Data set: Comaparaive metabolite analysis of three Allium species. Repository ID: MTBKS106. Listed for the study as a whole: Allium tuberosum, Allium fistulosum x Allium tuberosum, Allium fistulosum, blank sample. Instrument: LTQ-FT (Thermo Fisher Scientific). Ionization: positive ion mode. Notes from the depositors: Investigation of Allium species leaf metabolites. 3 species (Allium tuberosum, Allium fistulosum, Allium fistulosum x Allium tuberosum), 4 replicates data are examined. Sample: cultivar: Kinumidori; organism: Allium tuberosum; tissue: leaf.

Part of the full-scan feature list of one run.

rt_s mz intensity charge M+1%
3139 830.517 1.7e4 - -
3139 758.547 1.5e4 - -
3141 1168.267 3.2e4 - -
3141 1019.226 3.1e4 - -
3141 1124.726 2.7e4 - -
3141 380.038 1.8e4 - -
3141 789.520 1.7e4 - -
3141 628.209 1.4e4 - -
3143 1022.226 2.0e4 - -
3143 815.372 1.7e4 - -
3143 553.598 1.6e4 - -
3143 628.221 1.6e4 - -
3144 790.252 5.9e4 1 54
3144 829.513 3.3e4 - -
3144 824.558 3.1e4 1 44
3144 1088.331 2.6e4 1 68
3144 866.269 2.1e4 - -
3144 845.488 1.7e4 - -
3146 717.233 4.3e4 - -
3146 1094.247 4.2e4 1 87
3146 1167.266 3.5e4 - -
3146 799.163 2.8e4 - -
3146 998.296 2.6e4 - -
3146 926.274 2.4e4 - -
3146 311.996 1.6e4 - -
3148 776.237 1.0e5 1 55
3148 1124.651 5.8e4 1 41
3148 1169.266 3.1e4 1 72
3148 814.377 2.7e4 - -
3148 939.293 2.4e4 1 76
3148 887.397 2.3e4 - -
3148 739.357 2.1e4 - -
3149 872.187 4.5e4 - -
3149 947.205 3.4e4 1 72
3149 814.992 3.1e4 - -
3149 1021.224 2.6e4 - -
3149 1074.315 2.4e4 1 75
3149 797.403 2.0e4 - -
3151 716.233 8.1e4 - -
3151 1147.335 2.0e4 - -
3153 377.042 9.0e4 - -
3153 1013.314 1.9e4 1 85
3156 816.990 2.3e4 - -
3158 391.285 2.6e4 - -
3158 999.565 2.2e4 - -
3158 970.653 2.1e4 - -
3158 608.270 1.9e4 - -
3158 642.201 1.5e4 - -
3158 555.168 1.4e4 - -
3159 956.637 6.9e4 1 60
3159 469.356 6.8e4 - -
3159 615.501 4.7e4 1 45
3159 601.428 4.3e4 - -
3159 371.102 2.5e4 - -
3159 1000.569 2.4e4 - -
3159 977.568 1.9e4 - -
3159 1280.727 1.8e4 - -
3159 725.143 1.6e4 - -
3159 719.230 1.6e4 - -
3159 1160.352 1.5e4 - -
3159 1273.744 1.5e4 - -
3161 619.439 4.6e4 1 55
3161 777.556 3.5e4 - -
3161 961.592 3.1e4 1 55
3161 628.186 2.6e4 - -
3161 236.186 1.6e4 - -
3161 537.160 1.4e4 - -
3163 381.037 4.2e4 - -
3163 378.040 4.2e4 - -
3163 1140.702 2.2e4 - -
3163 633.418 1.8e4 - -
3163 939.612 1.7e4 - -
3164 1280.227 2.2e4 - -
3164 489.281 2.0e4 - -
3164 806.464 1.7e4 - -
3164 615.408 1.7e4 - -
3164 818.988 1.6e4 - -
3165 1271.738 3.5e4 1 90
3165 617.411 2.6e4 - -
3169 1012.314 2.9e4 - -
3170 1215.528 2.8e4 - -
3172 376.043 5.4e4 1 17
3174 629.277 6.7e4 1 48
3174 997.575 1.8e4 - -
3174 623.291 1.6e4 - -
3176 645.251 6.2e4 1 51
3176 1216.533 3.5e4 1 46
3176 842.474 3.1e4 - -
3176 655.280 3.0e4 - -
3177 607.244 2.4e4 - -
3177 607.232 1.8e4 1 47
3179 608.317 1.0e5 1 16
3179 1213.630 5.1e4 1 78
3179 378.041 3.9e4 - -
3181 607.254 7.6e4 1 50
3181 841.471 5.9e4 - -
3181 608.253 3.8e4 1 39
3181 665.349 2.0e4 - -
3183 1213.542 9.5e4 1 73
3183 628.184 2.5e4 1 37
3183 617.517 2.4e4 - -
3183 1215.645 1.9e4 1 58
3185 1269.752 7.6e4 1 74
3185 1132.748 2.6e4 1 60
3185 607.346 1.7e4 - -
3185 628.209 1.6e4 - -
3187 1123.721 3.9e4 - -
3189 628.218 1.6e4 - -
3189 702.231 1.5e4 - -
3190 378.030 4.8e4 - -
3190 796.598 4.2e4 1 67
3190 705.214 1.8e4 - -
3190 1093.247 1.7e4 - -
3190 945.208 1.5e4 - -
3192 897.634 3.4e4 - -
3192 1272.742 3.1e4 1 47
3192 810.615 1.9e4 - -
3192 1089.332 1.8e4 - -
3192 822.542 1.8e4 - -
3192 1495.668 1.6e4 - -
3193 378.042 3.4e4 - -
3193 810.402 3.0e4 - -
3193 1103.713 1.6e4 - -
3195 308.001 3.4e4 - -
3195 371.102 2.4e4 - -
3195 1168.268 1.6e4 - -
3197 599.443 3.0e4 - -
3197 631.403 1.6e4 - -
3199 565.407 8.2e4 1 38
3199 583.407 4.3e4 1 45
3199 1110.633 2.4e4 2 181
3200 435.291 4.3e4 - -
3200 633.419 1.8e4 - -
3202 585.424 1.9e4 - -
3203 565.397 2.0e4 - -
3204 649.413 2.6e4 - -
3206 685.191 2.5e4 - -
3207 236.184 1.1e5 1 10
3207 1086.332 3.3e4 - -
3209 813.377 3.1e4 1 48
3209 871.188 2.7e4 1 63
3209 628.186 2.2e4 - -
3209 1125.654 1.8e4 - -
3209 776.542 1.7e4 - -
3209 947.206 1.7e4 - -
3210 1271.740 6.9e4 1 83
3210 784.600 4.1e4 - -
3210 945.207 2.6e4 - -
3210 1093.246 2.4e4 1 110
3210 1139.698 2.3e4 - -
3210 371.102 2.2e4 - -
3210 1160.354 2.0e4 1 83
3210 520.140 1.9e4 - -
3210 1038.494 1.9e4 - -
3210 1021.225 1.8e4 - -
3210 1014.312 1.8e4 - -
3210 607.267 1.7e4 1 44
3210 806.463 1.6e4 - -
3210 823.611 1.6e4 - -
3212 1087.334 3.6e4 1 64
3212 1361.840 3.6e4 1 103
3212 753.557 3.1e4 - -
3212 939.294 2.8e4 1 66
3212 1123.755 2.0e4 - -
3212 721.512 1.8e4 - -
3212 1040.490 1.8e4 - -
3212 521.138 1.6e4 - -
3213 770.583 9.1e4 1 51
3213 1225.706 4.8e4 1 93
3213 775.539 3.5e4 - -
3213 865.273 3.2e4 - -
3213 591.501 3.2e4 1 43
3213 827.496 3.0e4 - -
3213 898.637 2.3e4 - -
3213 628.210 2.2e4 - -
3213 1186.701 2.1e4 2 141
3213 1167.269 1.9e4 1 111
3213 843.473 1.6e4 - -
3213 853.255 1.5e4 - -
3213 694.500 1.5e4 - -
3213 311.996 1.5e4 - -
3213 553.264 1.4e4 - -
3215 610.276 4.7e4 - -
3215 1139.625 4.4e4 1 66
3215 378.042 3.9e4 - -
3215 785.602 2.3e4 - -
3215 791.512 2.0e4 - -
3216 822.544 2.1e4 - -
3218 661.414 2.2e4 - -
3221 583.407 3.2e4 1 37
3221 599.457 1.7e4 - -
3224 565.407 7.9e4 1 47
3224 583.428 2.6e4 1 45
3224 600.447 1.8e4 1 52
3224 597.398 1.5e4 - -
3225 435.291 4.8e4 1 32
3227 615.396 3.2e4 - -
3227 754.560 2.2e4 - -
3227 599.341 1.5e4 - -
3228 599.445 5.4e4 - -
3228 599.352 3.0e4 1 31
3228 599.363 2.8e4 - -
3228 615.420 1.6e4 1 62
3230 376.035 5.8e4 - -
3230 610.298 1.7e4 - -
3233 615.396 1.8e4 - -
3234 617.411 4.6e4 1 45
3234 381.037 3.4e4 - -
3234 613.168 1.9e4 - -
3236 1225.707 1.0e5 1 71
3236 639.405 5.5e4 1 49
3236 1255.830 2.5e4 1 72
3236 1225.658 1.7e4 1 61
3236 1133.752 1.6e4 - -
3237 1118.634 1.6e4 - -
3239 309.999 3.8e4 - -
3241 655.380 3.4e4 - -
3241 1271.743 3.2e4 1 67
3241 628.185 2.8e4 - -
3241 1160.352 2.0e4 - -
3242 792.447 2.3e4 - -
3242 1147.338 2.1e4 1 80
3244 1124.725 2.5e4 - -
3245 676.317 3.9e4 1 44
3247 1013.314 2.9e4 - -
3247 814.378 2.1e4 - -
3248 378.029 4.1e4 - -
3248 926.275 2.5e4 - -
3250 309.998 3.9e4 - -
3250 1015.309 2.1e4 - -
3250 874.184 1.8e4 - -
3250 941.290 1.7e4 - -
3250 594.159 1.5e4 1 60
3251 282.279 1.1e5 - -
3251 1093.247 4.7e4 - -
3251 945.208 4.4e4 1 70
3251 1012.314 3.1e4 - -
3251 796.598 2.8e4 1 49
3251 1169.267 2.8e4 - -
3251 810.439 2.2e4 - -
3251 887.397 2.0e4 - -
3251 1014.312 2.0e4 - -
3251 1139.569 1.6e4 1 47
3251 779.233 1.5e4 - -
3251 816.990 1.4e4 - -
3253 1123.649 8.2e4 - -
3253 813.377 4.9e4 - -
3253 1167.267 3.0e4 - -
3253 1140.702 2.2e4 - -
3253 650.127 1.6e4 - -
3253 1119.737 1.5e4 - -
3256 1094.247 4.5e4 1 96
3256 1020.226 3.1e4 1 78
3256 1019.226 2.9e4 - -
3256 947.205 2.9e4 1 65
3256 1072.317 2.7e4 - -
3256 1000.295 2.5e4 - -
3256 799.164 2.4e4 - -
3256 1089.331 1.9e4 - -
3256 806.464 1.8e4 - -
3256 888.398 1.4e4 - -
3256 889.393 1.4e4 - -
3257 850.258 7.3e4 1 57
3257 871.187 4.9e4 1 77
3257 1087.333 3.5e4 - -
3257 797.167 3.4e4 - -
3257 583.407 2.0e4 - -
3257 927.275 1.7e4 - -
3257 1253.544 1.4e4 - -
3259 1141.668 7.5e4 - -
3259 864.273 6.5e4 1 63
3259 1124.651 5.5e4 1 50
3259 925.278 3.5e4 - -
3259 628.186 3.4e4 1 35
3259 1124.726 2.0e4 - -
3259 567.423 1.6e4 - -
3260 938.293 3.8e4 1 85
3260 1168.268 3.1e4 - -
3260 998.297 3.0e4 - -
3260 1096.245 2.7e4 - -
3260 1170.266 2.3e4 - -
3260 815.219 1.9e4 - -
3260 1001.294 1.7e4 - -
3262 649.128 4.3e4 - -
3262 1086.333 4.3e4 - -
3262 378.040 3.8e4 - -
3262 1088.332 2.9e4 - -
3262 1162.352 1.8e4 1 87
3262 1495.668 1.4e4 - -
3263 308.001 4.1e4 - -
3263 381.037 4.1e4 - -
3263 1126.697 3.0e4 - -
3263 798.167 2.2e4 - -
3263 827.496 1.9e4 - -
3263 1022.225 1.7e4 - -
3265 378.029 4.4e4 - -
3266 379.040 1.0e5 - -
3266 1073.318 3.1e4 1 80
3268 778.234 3.7e4 - -
3268 822.544 1.6e4 - -
3269 1161.354 2.0e4 - -
3271 599.441 1.6e4 - -
3272 600.435 2.5e4 - -
3274 601.427 8.9e4 1 46
3274 565.407 4.4e4 1 28
3274 308.001 3.4e4 - -
3274 1209.711 3.1e4 1 84
3274 601.409 3.0e4 - -
3274 615.396 2.5e4 - -
3275 599.371 2.2e4 - -
3277 649.413 1.5e4 - -
3277 651.124 1.5e4 - -
3279 1110.634 2.5e4 1 82
3283 628.186 3.7e4 - -
3283 813.518 1.5e4 - -
3285 808.563 3.6e4 1 41
3285 773.525 3.3e4 1 52
3285 607.294 2.9e4 - -
3285 608.298 2.1e4 - -
3285 822.578 1.8e4 - -
3286 379.040 8.9e4 - -
3286 309.998 2.9e4 - -
3286 758.546 1.8e4 1 53
3288 469.356 6.8e4 - -
3288 702.202 2.0e4 - -
3289 924.278 4.1e4 - -
3289 642.201 2.0e4 - -
3289 718.230 2.0e4 - -
3289 792.248 2.0e4 - -
3289 629.185 1.5e4 - -
3291 810.402 4.5e4 - -
3291 1132.749 1.9e4 - -
3293 236.184 1.1e5 - -
3293 757.562 2.4e4 - -
3294 1139.698 2.9e4 - -
3296 630.195 8.4e4 1 29
3296 782.574 4.9e4 1 52
3296 1142.669 2.6e4 - -
3296 1146.337 2.4e4 - -
3296 1366.856 2.1e4 - -
3298 1139.624 4.5e4 - -
3298 1223.784 1.5e4 1 92
3303 376.027 2.5e4 - -
3304 540.605 9.0e4 3 117
3304 378.029 7.7e4 - -
3304 415.450 5.7e4 - -
3304 235.184 2.8e4 - -
3304 852.397 2.0e4 - -
3306 811.440 4.3e4 - -
3306 810.955 4.2e4 - -
3306 540.957 2.2e4 3 60
3306 811.943 1.4e4 - -
3307 311.994 1.0e5 1 19
3307 610.295 8.3e4 - -
3307 378.025 2.9e4 - -
3307 269.811 2.0e4 - -
3307 818.398 1.6e4 - -
3307 810.308 1.5e4 - -
3309 1081.227 3.7e4 - -
3309 1080.224 2.9e4 - -
3309 1081.560 2.0e4 - -
3310 309.004 4.5e4 - -
3310 376.045 4.3e4 - -
3310 609.314 3.1e4 - -
3310 1114.521 1.4e4 2 121
3312 307.994 2.2e4 - -
3312 810.473 1.9e4 - -
3312 1101.736 1.5e4 - -
3313 376.032 2.2e4 - -
3313 579.272 1.5e4 - -
3315 480.985 4.5e4 - -
3315 311.991 2.1e4 - -
3316 478.988 4.1e4 - -
3318 376.045 1.6e4 - -
3319 308.006 4.5e4 - -
3319 415.450 2.2e4 - -
3319 482.982 2.1e4 - -
3321 267.951 5.1e4 - -
3322 534.939 1.6e4 - -
3326 307.997 4.5e4 - -
3328 380.033 3.8e4 - -
3328 816.972 2.7e4 1 35
3329 313.992 2.8e4 - -
3331 814.974 2.2e4 - -
3332 311.002 8.0e4 - -
3334 811.388 3.0e4 - -
3335 819.000 6.8e4 - -
3335 820.996 1.7e4 - -
3335 415.199 1.5e4 - -
3337 553.932 2.9e4 - -
3338 811.341 2.4e4 - -
3344 376.039 9.1e4 - -
3344 311.002 8.3e4 - -
3344 267.951 6.5e4 - -
3344 308.006 4.0e4 - -
3344 311.998 2.0e4 - -
3348 307.994 2.1e4 - -
3348 1080.225 1.8e4 - -
3348 1119.733 1.5e4 - -
3350 235.183 2.6e4 1 20
